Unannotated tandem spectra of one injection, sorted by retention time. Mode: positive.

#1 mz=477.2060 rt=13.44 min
251.0853 100
250.0774 87
88.0222 60
453.0821 36
253.0818 23
252.0866 20
119.9940 18
454.0826 17
90.0180 16
121.9898 12
181.9566 9
374.0967 9
389.1193 9
455.0818 6
236.0621 6
179.9604 6
375.0959 5
340.1210 5
171.0920 5
308.1303 4
390.1199 4
185.1077 4

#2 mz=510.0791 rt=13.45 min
446.1178 100
447.1194 23
340.1211 18
308.1313 13
400.1119 7
88.0222 4
309.1350 3
341.1247 3
373.1006 3
251.0854 3
250.0779 2

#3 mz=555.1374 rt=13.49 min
237.0697 100
491.1366 25
351.1737 22
88.0223 18
251.0855 12
250.0775 10
238.0700 10
322.1470 9
330.9165 9
289.0645 8
307.0751 8
492.1376 6
403.1358 5
352.1782 5
252.0867 5
317.0598 5
227.9068 4
555.1415 4
415.1353 4
430.0989 4
226.8991 3
340.1219 3

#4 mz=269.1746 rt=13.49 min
88.0222 100
119.9941 32
179.9610 19
175.0016 5
123.0809 4
225.0193 3
151.9663 3
97.0654 2
113.0603 2
57.0707 2
121.1020 2

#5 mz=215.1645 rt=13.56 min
69.0707 100
97.0655 58
161.1328 52
121.1017 51
99.0811 47
95.0862 46
123.0809 46
113.0602 44
179.1434 42
109.1017 40
121.0289 31
123.1172 27
88.0222 24
119.0860 21
139.1121 20
83.0862 20
137.0965 20
81.0706 19
107.0861 19
99.0447 19
151.1485 19
127.1121 18

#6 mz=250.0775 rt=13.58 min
236.0619 100
250.0775 47
171.0916 6
171.1047 6
185.1078 4
170.0968 4
186.1162 2

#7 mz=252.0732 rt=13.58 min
236.0619 100
237.0621 32
171.1045 9
170.0968 6
238.0584 6
157.0765 3

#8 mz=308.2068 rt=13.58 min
294.0674 100
171.1045 78
186.0917 65
157.0890 39
172.0761 36
170.0967 33
174.0918 12
234.0590 7
172.1073 6
187.0948 5
263.0866 4
202.0859 4

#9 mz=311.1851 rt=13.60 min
297.0711 100
171.1046 71
186.0918 69
157.0888 45
172.0761 43
170.0967 38
296.0668 16
174.0918 15
234.0578 9
187.0952 7
265.0854 6
172.1077 6
123.0806 2

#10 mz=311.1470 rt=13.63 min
297.0711 100
171.1046 74
186.0916 71
172.0760 42
157.0888 40
170.0968 40
296.0660 17
174.0919 15
295.0709 13
187.0954 10
172.1077 8
234.0588 7
158.0926 6
265.0865 6
202.0875 2
173.0790 2
123.0810 2

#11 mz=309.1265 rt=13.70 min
294.0677 100
172.0760 38
171.1047 37
157.0889 36
170.0968 35
186.0918 32
309.1281 17
174.0916 12
295.0713 9
187.0956 8
234.0581 7
172.1071 6
294.1012 6
263.0856 5
156.0818 2
146.0965 2
252.0702 2

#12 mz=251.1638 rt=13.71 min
236.0619 100
237.0629 13
171.1039 5
170.0967 4
171.0909 2

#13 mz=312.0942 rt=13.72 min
312.0946 100
297.0712 77
172.0761 50
157.0890 47
170.0968 24
171.1045 24
186.0918 16
174.0919 10
298.0742 7
298.1112 5
172.1068 4
158.0926 4
173.0796 4
234.0584 4
187.0952 4
265.0856 3
296.0670 3
123.0806 3
146.0968 2
202.0867 2
156.0810 2
123.0419 2

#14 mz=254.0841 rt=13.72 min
238.0585 100
254.0819 41
239.0581 28
171.1047 6
170.0968 4
237.0628 3
123.0789 3
240.0598 2
179.1069 2
157.0760 2

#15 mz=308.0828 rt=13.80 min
294.0676 100
186.0917 90
171.1045 75
172.0760 47
157.0889 37
170.0968 31
308.0834 19
174.0916 17
234.0587 8
187.0951 7
294.1020 7
263.0859 5
113.0601 4
172.1065 4
194.9412 4
85.0654 3
202.0861 3
123.0809 3
252.0684 3
156.0811 3
114.0636 3
59.0500 3

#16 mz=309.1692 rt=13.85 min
294.0675 100
157.0890 44
172.0762 43
170.0968 35
171.1045 26
186.0919 17
174.0917 15
295.0703 13
187.0952 8
172.1073 8
173.0800 7
234.0586 7
161.0124 5
158.0921 5
263.0851 5
156.0815 4
252.0694 3
123.0809 3
123.1170 3
146.0966 3
202.0866 2

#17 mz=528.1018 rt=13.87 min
464.1407 100
340.1213 24
465.1425 22
417.1318 17
389.1095 8
308.1313 8
341.1246 7
277.0646 5
251.0853 5
406.0932 5
309.1375 4
373.1016 4
418.1325 4
250.0774 3
186.0917 3
407.0918 3
463.1372 3
405.0915 3
390.1089 2
342.1313 2
174.0917 2
327.1125 2

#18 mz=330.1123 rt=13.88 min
172.0760 100
330.1138 38
314.0876 33
174.0938 27
173.0798 23
157.0890 21
170.0971 14
169.0863 12
171.1042 11
175.0958 9
187.0956 8
236.0534 8
315.0901 8
202.0867 7
282.1010 7
268.2639 6
186.0923 6
176.0991 6
254.0643 5
174.0795 5
146.0968 5
158.0927 4

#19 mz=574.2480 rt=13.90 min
419.1670 100
374.1092 24
375.1169 21
438.0711 20
404.1429 18
418.1594 14
390.1281 13
237.0696 12
403.1360 11
160.1124 9
376.1243 8
238.0701 8
251.0853 8
338.1785 7
495.1955 7
186.0919 7
373.1000 6
326.1174 6
420.1699 6
323.1066 5
234.0375 5
88.0223 5

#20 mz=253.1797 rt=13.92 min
238.0583 100
237.0632 34
239.0585 11
171.1045 7
170.0963 5
172.1084 4
123.0804 3
125.0961 2
236.0607 2

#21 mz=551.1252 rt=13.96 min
186.0918 100
327.1135 52
88.0223 41
323.1064 23
171.1045 18
119.9941 16
250.0774 14
172.0761 13
187.0953 11
326.1070 11
251.0851 11
174.0918 10
322.0988 9
324.1102 9
170.0966 8
179.9611 7
328.1169 6
340.1211 6
453.0830 6
234.0589 5
312.0899 5
374.0974 4

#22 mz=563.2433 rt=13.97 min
323.1067 100
186.0918 34
327.1133 13
251.0856 10
324.1092 10
326.1060 8
171.1044 7
174.0918 7
250.0774 6
172.0759 6
187.0955 5
170.0969 5
322.0993 4
308.0819 4
234.0591 3
252.0671 3
123.0809 2

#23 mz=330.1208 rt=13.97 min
172.0761 100
157.0890 65
170.0968 46
314.0876 44
173.0796 32
174.0941 25
171.1020 24
158.0925 21
315.0905 16
172.1057 13
175.0956 11
236.0535 11
159.0960 10
187.0954 10
282.1010 9
186.0919 8
202.0868 7
254.0644 6
174.0801 6
176.0987 5
146.0967 4
283.1036 4

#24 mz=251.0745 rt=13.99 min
236.0618 100
237.0626 15
171.1039 5
170.0968 5
171.0911 5
185.1078 4
249.0697 3

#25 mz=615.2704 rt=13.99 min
327.1136 100
186.0918 70
172.0760 13
171.1046 13
326.1070 12
462.1249 12
187.0952 12
323.1062 11
250.0775 9
328.1175 9
174.0917 9
312.0901 7
170.0968 6
322.0992 6
234.0588 5
251.0791 4
252.0682 4
406.0753 4
463.1303 3
157.0889 3
86.0608 3
324.1099 3

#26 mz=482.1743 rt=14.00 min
186.0918 100
323.1064 52
322.0987 25
171.1046 21
405.0908 20
438.0713 12
326.1059 11
187.0953 10
236.0381 9
394.0275 7
251.0855 7
324.1099 6
464.1071 5
321.0904 5
172.0761 5
174.0918 5
327.1132 5
373.1014 5
202.0695 5
170.0965 4
410.0220 4
297.1391 4

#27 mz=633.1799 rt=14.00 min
186.0918 100
633.1817 56
323.1066 31
171.1046 25
326.1060 25
477.1730 21
322.0992 19
327.1130 15
481.1800 14
187.0952 13
495.1961 10
313.0981 9
462.1469 8
324.1097 8
480.1736 7
250.0774 7
465.1516 7
309.0912 6
466.1549 6
419.1066 6
461.1418 6
312.0952 6

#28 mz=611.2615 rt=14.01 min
186.0917 100
323.1063 66
250.0774 32
326.1058 23
327.1130 21
322.0987 21
171.1045 20
187.0951 14
251.0792 8
324.1099 7
479.1644 7
403.1357 6
170.0965 5
174.0916 5
172.0760 4
475.1565 4
308.0832 3
325.1026 3
172.1078 3
234.0587 3
328.1167 2
252.0696 2

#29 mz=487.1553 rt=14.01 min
186.0917 100
171.1045 38
326.1057 25
322.0987 14
187.0951 14
327.1123 9
172.1080 5
170.0967 4
323.0996 3
325.1008 3

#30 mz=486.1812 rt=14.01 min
186.0917 100
171.1046 20
326.1057 16
322.0987 15
187.0951 14
327.1127 10
323.0982 6
170.0966 3
172.1079 3
325.0995 3
174.0917 2

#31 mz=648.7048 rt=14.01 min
323.1066 100
327.1135 95
186.0918 56
171.1046 46
326.1069 22
322.0985 16
496.1985 14
492.1915 14
170.0967 14
313.0977 12
479.1650 12
324.1087 8
495.1948 8
187.0952 7
174.0919 7
172.0762 6
157.0889 6
172.1080 6
234.0588 5
252.0692 5
338.1777 5
491.1858 5

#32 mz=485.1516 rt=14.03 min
186.0917 100
171.1045 25
322.0987 22
326.1058 12
187.0951 10
327.1129 7
323.0980 6
170.0966 4
174.0916 3
172.1079 3
325.0999 2
169.0887 2

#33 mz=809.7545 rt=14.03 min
186.0917 100
322.0987 38
326.1057 30
171.1045 20
187.0950 11
479.1642 9
323.1020 7
475.1569 7
327.1097 4
170.0965 3
476.1605 2
172.1079 2
480.1677 2
325.1025 2

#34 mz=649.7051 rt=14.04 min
327.1135 100
323.1065 97
186.0917 43
171.1045 34
326.1059 20
495.1951 17
479.1647 17
324.1097 15
170.0966 14
313.0977 13
328.1167 12
322.0985 10
174.0919 7
187.0951 7
157.0888 7
172.0759 6
172.1078 6
494.1913 6
338.1780 5
480.1697 5
234.0591 5
312.0901 5

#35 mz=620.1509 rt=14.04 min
186.0917 100
466.1323 34
462.1252 31
323.1064 29
171.1046 21
406.0750 20
86.0608 18
327.1161 13
322.0987 13
326.1070 11
187.0952 11
620.1509 11
463.1300 10
467.1373 10
342.1120 7
438.0461 6
343.1183 5
172.0762 5
250.0777 5
174.0919 4
388.0643 4
374.0829 4

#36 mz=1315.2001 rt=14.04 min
186.0920 100
326.1061 44
322.0988 34
495.1951 21
491.1862 17
187.0954 15
479.1638 15
327.1126 14
323.1039 13
475.1584 10
460.1361 5
325.0990 5
480.1712 4
338.1790 4
403.1381 4
494.1875 4
476.1603 3
493.1783 3
514.0992 3
687.1632 3
496.1990 3
461.1433 3

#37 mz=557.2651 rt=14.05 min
236.0380 100
514.0997 78
327.1136 60
357.0826 51
401.1327 33
465.0945 33
433.1225 32
369.1601 30
338.1782 28
186.0918 28
402.1407 28
509.1749 25
202.0690 24
337.1706 24
450.1376 21
513.0942 16
323.1064 16
479.1650 15
329.0913 13
464.1421 13
323.1546 11
313.0976 10

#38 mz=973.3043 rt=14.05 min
186.0917 100
326.1058 24
322.0987 19
171.1046 17
479.1643 16
187.0952 14
327.1128 13
323.1050 9
475.1570 9
495.1953 7
480.1687 6
236.0379 4
476.1613 4
491.1875 4
338.1781 4
464.1436 3
494.1882 3
172.0760 3
170.0965 3
172.1082 2
451.1446 2
174.0917 2

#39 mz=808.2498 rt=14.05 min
186.0917 100
322.0986 44
326.1056 22
171.1045 18
475.1568 17
187.0950 11
479.1642 11
323.1019 9
476.1601 4
170.0965 3
327.1095 3
338.1777 3
490.1801 2
480.1671 2

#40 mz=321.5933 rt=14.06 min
186.0917 100
171.1045 88
170.0967 24
172.0760 22
157.0889 20
308.0831 16
174.0917 9
234.0586 6
277.1010 4
187.0956 3
252.0687 3
172.1075 3
202.0868 2

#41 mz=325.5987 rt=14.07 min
186.0917 100
171.1046 91
172.0760 33
157.0889 30
170.0967 30
312.0901 17
174.0919 12
234.0587 7
187.0952 5
172.1075 5
280.1042 4
311.0872 3
252.0683 3
310.0803 3
202.0867 3

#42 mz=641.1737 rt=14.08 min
309.0908 100
475.1569 77
186.0917 28
303.0804 24
460.1354 17
338.1781 14
327.1133 10
310.0936 8
326.1060 7
331.0751 6
171.1045 6
490.1801 6
322.0987 6
323.1047 4
187.0951 3
263.0851 3
569.1537 3
641.1746 3
365.1895 3
173.0839 3
596.1158 3
337.1696 2

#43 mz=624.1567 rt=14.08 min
186.0918 100
466.1325 45
327.1138 22
171.1046 20
323.1065 20
326.1064 18
86.0608 16
406.0754 15
467.1375 13
187.0950 13
624.1580 9
322.0984 6
342.1117 5
172.0760 5
419.1231 5
499.1300 5
174.0916 5
452.1167 5
438.0460 4
250.0770 4
170.0968 4
343.1187 4

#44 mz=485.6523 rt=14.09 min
186.0917 100
171.1045 59
322.0986 26
326.1060 16
187.0951 11
327.1127 10
323.0988 7
170.0967 7
172.1079 7
174.0918 3
251.0613 3
325.0989 3
169.0886 2

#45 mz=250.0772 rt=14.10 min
236.0618 100
250.0775 83
171.0912 10
185.1077 8
171.1043 6
170.0967 5
143.0732 4
186.1164 3

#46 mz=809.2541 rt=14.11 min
186.0917 100
322.0987 39
326.1057 26
171.1046 20
475.1570 14
479.1643 13
187.0950 12
323.1020 7
476.1602 5
327.1093 4
170.0965 3
480.1675 3
338.1780 3
172.1080 2
325.1022 2

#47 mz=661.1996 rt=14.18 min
186.0917 100
250.0540 26
190.0866 24
171.1045 16
326.1059 14
187.0951 13
322.0987 11
268.0640 10
323.1057 10
174.0917 7
72.0452 6
327.1134 6
250.0779 5
170.0965 5
222.0585 5
202.0866 4
204.0480 4
234.0586 4
303.1163 3
462.1472 3
162.0916 3
615.1613 3

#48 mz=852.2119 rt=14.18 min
186.0917 100
327.1134 55
323.1063 53
340.1210 19
171.1045 18
326.1058 15
172.0761 15
187.0951 14
174.0917 12
529.1096 10
322.0988 10
341.1247 10
465.1474 9
526.1041 8
525.1037 8
461.1394 7
170.0961 7
450.1250 7
250.0769 7
324.1103 6
446.1186 6
530.1125 6

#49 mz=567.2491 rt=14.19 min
327.1134 100
186.0917 78
323.1061 21
326.1062 17
171.1047 14
251.0609 13
322.0989 13
187.0953 11
252.0680 10
170.0966 8
174.0920 8
250.0770 8
328.1168 8
172.0760 7
251.0846 6
234.0593 5
325.1013 4
403.1481 4
324.1104 4
312.0880 4
256.0275 4
88.0221 4

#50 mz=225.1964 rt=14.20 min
88.0222 100
119.9941 53
225.1965 22
155.1181 15
179.9609 6
151.9660 6
121.1016 3
137.0965 3
161.1328 3
207.1382 3
161.9699 3
123.1171 3
149.0966 2
179.1068 2
179.1432 2
95.0861 2
113.0602 2
165.0913 2
109.1016 2
165.1277 2
123.0808 2
105.0341 2

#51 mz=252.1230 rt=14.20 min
236.0618 100
237.0624 43
238.0583 9
171.1047 8
170.0967 6

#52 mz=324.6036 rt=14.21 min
186.0917 100
171.1045 95
170.0967 21
173.0794 20
158.0924 20
157.0890 19
309.0859 19
172.0760 16
175.0949 8
174.0921 7
172.1079 7
235.0621 6
187.0952 6
310.0799 5
278.1035 4
169.0882 4
253.0729 4
188.0982 3
234.0595 3
173.1116 2
203.0914 2

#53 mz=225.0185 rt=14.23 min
88.0222 100
119.9940 53
155.1181 15
151.9660 8
179.9609 6
121.1017 4
105.0340 3
137.0963 3
161.1327 3
207.1384 3
95.0862 3
123.0809 2
143.0734 2
89.0256 2
179.1071 2
179.1433 2
189.1277 2
171.0143 2
165.0915 2
109.1015 2

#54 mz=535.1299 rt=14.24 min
88.0222 100
327.1136 49
186.0917 30
323.1066 20
172.0759 10
171.1046 9
174.0917 7
170.0968 5
312.0908 5
251.0855 5
234.0592 5
326.1071 4
187.0949 4
299.0620 4
250.0772 4
324.1102 4
328.1148 3
97.0656 3
371.1294 3
322.0993 3
95.0861 3
123.0806 3

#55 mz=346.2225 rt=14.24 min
303.1166 100
186.0917 77
234.0587 70
170.0967 70
171.1046 50
174.0917 34
202.0865 8
235.0666 6
99.0445 3
131.0495 3
146.0968 3
123.0809 3
97.0653 2
113.0713 2
160.0757 2

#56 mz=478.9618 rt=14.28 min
88.0222 100
270.9457 70
186.0918 32
464.1409 8
251.0854 7
171.1046 7
250.0774 5
174.0919 4
123.0809 4
97.0655 4
271.9478 4
322.0987 4
187.0952 4
405.0901 3
297.1398 3
170.0967 3
101.0603 2
234.0585 2
303.1186 2
323.1053 2

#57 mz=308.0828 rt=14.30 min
172.0760 100
157.0889 49
186.0917 49
294.0674 38
171.1046 31
170.0967 23
174.0916 16
234.0589 11
308.0830 10
173.0797 7
202.0862 4
156.0810 4
187.0953 4
88.0223 4
158.0923 3
160.0758 3
95.0864 2
263.0860 2
123.0808 2
85.0655 2
146.0967 2
97.0655 2

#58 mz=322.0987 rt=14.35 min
186.0917 100
171.1045 89
172.0760 45
170.0967 44
157.0890 40
308.0828 32
174.0918 19
234.0588 12
187.0950 8
277.1007 7
172.1075 7
252.0699 6
322.0987 6
202.0867 5
146.0971 3

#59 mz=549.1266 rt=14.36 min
485.1657 100
340.1212 33
486.1674 24
186.0918 19
309.1388 17
324.1270 11
308.1310 9
251.0857 9
325.1333 8
373.1013 8
341.1248 7
250.0778 6
361.1015 6
323.1064 5
174.0917 5
326.1403 4
357.1230 4
405.0904 4
389.0962 4
88.0221 4
123.0810 4
310.1418 3

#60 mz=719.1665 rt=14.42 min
249.0696 100
169.0889 81
168.0811 43
250.0773 41
470.0973 36
624.1634 24
639.1871 21
186.0918 16
469.0899 12
406.1358 10
371.1758 9
174.0917 8
471.1031 8
170.0945 7
595.1356 7
594.1285 6
640.1899 6
172.0761 6
625.1674 6
235.0665 5
326.1166 5
419.1672 5

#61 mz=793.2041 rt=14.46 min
471.1049 100
186.0918 46
470.0975 27
323.1068 27
472.1068 18
174.0917 14
171.1045 13
407.1425 10
322.0978 10
169.0889 9
203.0945 9
170.0966 8
168.0811 7
406.1353 7
237.0455 6
321.0907 6
326.1064 6
187.0952 6
172.0761 5
235.0661 5
250.0774 5
469.0900 5

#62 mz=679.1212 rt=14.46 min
88.0222 100
471.1052 73
203.0944 54
174.0917 44
171.1045 32
186.0917 25
407.1427 17
237.0458 16
160.0759 14
170.0966 12
392.1195 12
472.1080 11
250.0775 10
175.0985 8
234.0589 7
470.0978 6
202.0862 6
236.0739 5
168.0811 5
204.0980 4
132.0811 4
169.0884 4

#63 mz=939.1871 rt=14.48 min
470.0969 100
186.0916 30
406.1351 26
469.0896 20
174.0916 16
169.0888 13
235.0663 13
471.1007 11
624.1625 10
170.0965 9
168.0810 8
639.1863 8
234.0586 7
172.0759 6
171.1045 6
236.0379 4
371.1757 4
202.0864 4
237.0455 4
623.1554 4
144.0810 3
201.0787 3

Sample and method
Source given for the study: environmental samples
Study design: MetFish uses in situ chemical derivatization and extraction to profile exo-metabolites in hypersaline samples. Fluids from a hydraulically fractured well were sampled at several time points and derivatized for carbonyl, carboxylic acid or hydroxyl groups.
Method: amino acid targeted analysis
Material: fracking fluid
Study: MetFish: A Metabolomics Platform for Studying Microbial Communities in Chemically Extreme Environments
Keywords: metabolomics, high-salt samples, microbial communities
